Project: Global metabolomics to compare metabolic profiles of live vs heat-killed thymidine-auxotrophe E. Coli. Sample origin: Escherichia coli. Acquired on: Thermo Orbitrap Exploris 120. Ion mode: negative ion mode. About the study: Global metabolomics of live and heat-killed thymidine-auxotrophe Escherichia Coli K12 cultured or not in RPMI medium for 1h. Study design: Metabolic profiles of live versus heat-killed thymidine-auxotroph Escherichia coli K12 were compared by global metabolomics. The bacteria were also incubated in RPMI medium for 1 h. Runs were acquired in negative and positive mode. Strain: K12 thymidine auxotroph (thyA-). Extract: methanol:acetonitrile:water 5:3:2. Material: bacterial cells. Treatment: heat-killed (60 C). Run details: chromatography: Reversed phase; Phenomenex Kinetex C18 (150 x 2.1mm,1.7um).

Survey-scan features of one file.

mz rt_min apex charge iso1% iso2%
485.271 2.64 2.2e6 - - -
557.497 2.64 1.8e6 1 34 -
393.296 2.64 1.1e6 - - -
145.963 2.64 2.4e6 - - -
365.253 2.64 7.5e5 - - -
136.892 2.65 2.5e6 - - -
158.939 2.65 1.4e6 - - -
367.262 2.66 4.7e7 - - -
366.268 2.66 2.5e7 - - -
136.892 2.66 3.4e6 - - -
515.282 2.66 1.2e6 - - -
369.268 2.66 8.8e5 1 13 -
75.284 2.67 9.4e5 - - -
365.250 2.67 7.9e5 - - -
134.895 2.67 7.4e6 - - -
583.513 2.67 5.0e6 1 40 8
585.360 2.67 7.7e5 - - -
253.217 2.68 1.6e7 1 16 2
487.268 2.68 9.8e5 - - -
349.205 2.68 7.5e5 - - -
136.892 2.68 2.8e6 - - -
117.929 2.68 1.1e6 - - -
78.919 2.69 1.2e6 - - -
135.895 2.69 9.8e5 - - -
369.268 2.69 8.0e5 - - -
702.508 2.70 6.2e6 1 38 -
590.338 2.70 1.1e6 - - -
158.939 2.72 1.5e6 - - -
733.503 2.72 1.7e7 1 43 11
135.895 2.72 1.1e6 1 7 -
81.501 2.72 7.6e5 - - -
158.939 2.73 1.4e6 - - -
134.895 2.74 9.8e6 - - -
513.365 2.74 1.1e6 - - -
369.268 2.74 7.5e5 1 15 -
655.455 2.74 1.1e6 - - -
158.939 2.76 1.5e6 - - -
365.279 2.76 7.5e5 - - -
78.919 2.78 1.2e6 - - -
116.929 2.79 8.7e6 - - -
92.928 2.79 8.1e5 - - -
241.217 2.80 8.1e5 1 18 -
365.248 2.80 1.6e6 1 22 45
695.274 2.81 1.2e6 - - -
134.895 2.81 1.1e7 - - -
369.268 2.81 7.4e5 - - -
136.892 2.82 3.4e6 - - -
158.939 2.82 1.6e6 - - -
135.895 2.82 1.5e6 - - -
80.917 2.82 1.2e6 - - -
83.058 2.82 8.9e5 - - -
747.518 2.83 3.8e7 1 45 11
511.359 2.83 2.4e7 - - -
510.365 2.83 2.2e7 - - -
721.503 2.83 1.4e7 1 45 10
694.270 2.83 3.6e6 - - -
136.892 2.83 2.8e6 - - -
83.058 2.83 1.9e6 - - -
696.267 2.83 1.3e6 - - -
75.284 2.83 1.2e6 - - -
365.250 2.83 8.5e5 - - -
83.170 2.83 7.4e5 - - -
509.362 2.86 6.2e7 - - -
773.534 2.86 5.0e6 1 46 13
78.919 2.86 1.2e6 - - -
513.356 2.86 1.2e6 - - -
116.929 2.89 8.3e6 - - -
512.362 2.90 7.5e6 - - -
267.233 2.90 1.8e6 1 16 -
75.284 2.90 1.4e6 - - -
80.917 2.90 1.2e6 - - -
75.284 2.94 1.4e6 - - -
92.928 2.94 1.1e6 - - -
92.928 2.96 1.1e6 - - -
78.919 2.97 1.0e6 - - -
291.210 2.99 2.5e6 1 20 35
145.963 2.99 2.3e6 - - -
421.148 2.99 9.3e5 - - -
255.233 3.00 4.4e7 1 17 1
585.529 3.00 5.7e6 1 40 8
351.221 3.00 1.7e6 1 15 6
511.473 3.00 1.0e6 1 34 -
134.895 3.00 1.3e7 - - -
136.892 3.00 4.1e6 - - -
158.939 3.00 1.9e6 - - -
279.047 3.01 9.2e5 - - -
281.249 3.03 1.1e7 1 20 2
116.929 3.03 7.6e6 - - -
317.225 3.03 2.6e6 1 18 34
611.544 3.03 1.6e6 1 49 15
78.919 3.04 1.3e6 - - -
80.917 3.04 1.2e6 - - -
116.929 3.05 7.9e6 - - -
136.892 3.05 2.9e6 - - -
158.939 3.05 1.8e6 - - -
135.895 3.05 1.2e6 - - -
75.284 3.05 1.5e6 - - -
116.929 3.10 7.8e6 - - -
145.963 3.10 2.0e6 - - -
681.552 3.11 1.0e6 - - -
116.929 3.12 7.9e6 - - -
158.939 3.13 1.8e6 - - -
80.917 3.13 1.2e6 - - -
117.929 3.13 1.1e6 - - -
94.925 3.14 1.2e6 - - -
116.929 3.15 8.6e6 - - -
80.917 3.15 1.0e6 - - -
136.892 3.15 2.7e6 - - -
681.551 3.15 1.0e6 - - -
78.919 3.17 1.2e6 - - -
158.939 3.18 1.8e6 - - -
761.534 3.20 4.6e6 1 42 12
136.892 3.20 2.9e6 - - -
75.284 3.20 1.7e6 - - -
116.929 3.20 9.1e6 - - -
135.895 3.20 9.4e5 - - -
153.869 3.20 8.6e5 - - -
92.928 3.21 1.7e6 - - -
80.917 3.21 1.2e6 - - -
78.919 3.21 1.0e6 - - -
668.236 3.22 8.0e5 - - -
393.278 3.22 8.4e5 1 25 34
116.929 3.23 9.0e6 - - -
666.239 3.23 2.2e6 1 29 -
367.269 3.24 1.1e6 - - -
92.928 3.24 1.7e6 - - -
94.925 3.26 1.2e6 - - -
153.869 3.26 8.0e5 - - -
117.929 3.27 1.1e6 1 8 -
116.929 3.28 8.9e6 - - -
92.928 3.28 1.8e6 - - -
681.544 3.28 8.0e5 - - -
136.892 3.30 2.5e6 - - -
80.917 3.30 1.2e6 - - -
134.895 3.32 6.0e6 - - -
75.284 3.32 1.7e6 - - -
704.569 3.32 9.5e5 - - -
681.551 3.33 1.1e6 - - -
136.892 3.34 2.4e6 - - -
80.917 3.35 1.2e6 - - -
94.925 3.35 1.5e6 - - -
136.892 3.36 2.5e6 - - -
83.025 3.36 7.9e5 - - -
295.264 3.38 2.3e6 1 23 -
94.925 3.38 1.3e6 - - -
117.929 3.38 1.1e6 - - -
78.919 3.39 1.2e6 - - -
136.892 3.39 2.4e6 - - -
92.928 3.39 2.0e6 - - -
80.917 3.39 1.2e6 - - -
681.549 3.39 1.1e6 - - -
135.895 3.39 9.1e5 - - -
749.534 3.41 9.7e5 - - -
80.917 3.41 1.1e6 - - -
775.549 3.41 7.9e5 1 61 18
145.963 3.44 2.2e6 - - -
75.284 3.44 1.9e6 - - -
117.929 3.44 1.3e6 - - -
654.462 3.44 1.2e6 - - -
116.929 3.46 9.6e6 - - -
158.939 3.46 1.6e6 - - -
342.178 3.47 1.4e6 - - -
681.553 3.47 1.3e6 - - -
749.589 3.47 1.3e6 - - -
116.929 3.48 9.2e6 - - -
80.917 3.48 1.3e6 - - -
78.919 3.48 1.2e6 - - -
116.929 3.50 9.9e6 - - -
136.892 3.50 2.4e6 - - -
757.524 3.50 8.4e5 1 61 15
92.928 3.50 2.0e6 - - -
681.544 3.51 7.9e5 - - -
158.939 3.52 1.8e6 - - -
94.925 3.52 1.4e6 - - -
92.928 3.52 2.1e6 - - -
158.939 3.53 1.7e6 - - -
283.264 3.54 9.0e6 1 18 2
613.560 3.54 1.0e6 1 41 8
136.892 3.54 2.5e6 - - -
319.241 3.54 9.8e5 - - -
653.459 3.55 2.7e6 - - -
158.939 3.55 1.7e6 - - -
570.331 3.55 1.5e6 - - -
341.174 3.55 1.2e7 - - -
80.917 3.55 9.5e5 - - -
145.963 3.56 1.9e6 - - -
80.917 3.57 1.1e6 - - -
116.929 3.57 1.0e7 - - -
94.925 3.57 1.5e6 - - -
158.939 3.58 1.8e6 - - -
117.929 3.58 1.3e6 - - -
756.530 3.58 1.2e6 - - -
92.928 3.59 2.0e6 - - -
678.552 3.60 1.8e7 - - -
679.546 3.60 1.5e7 1 48 -
569.329 3.60 3.7e6 - - -
75.284 3.60 1.9e6 - - -
369.258 3.60 1.8e6 - - -
571.325 3.60 1.8e6 - - -
75.506 3.60 7.5e5 - - -
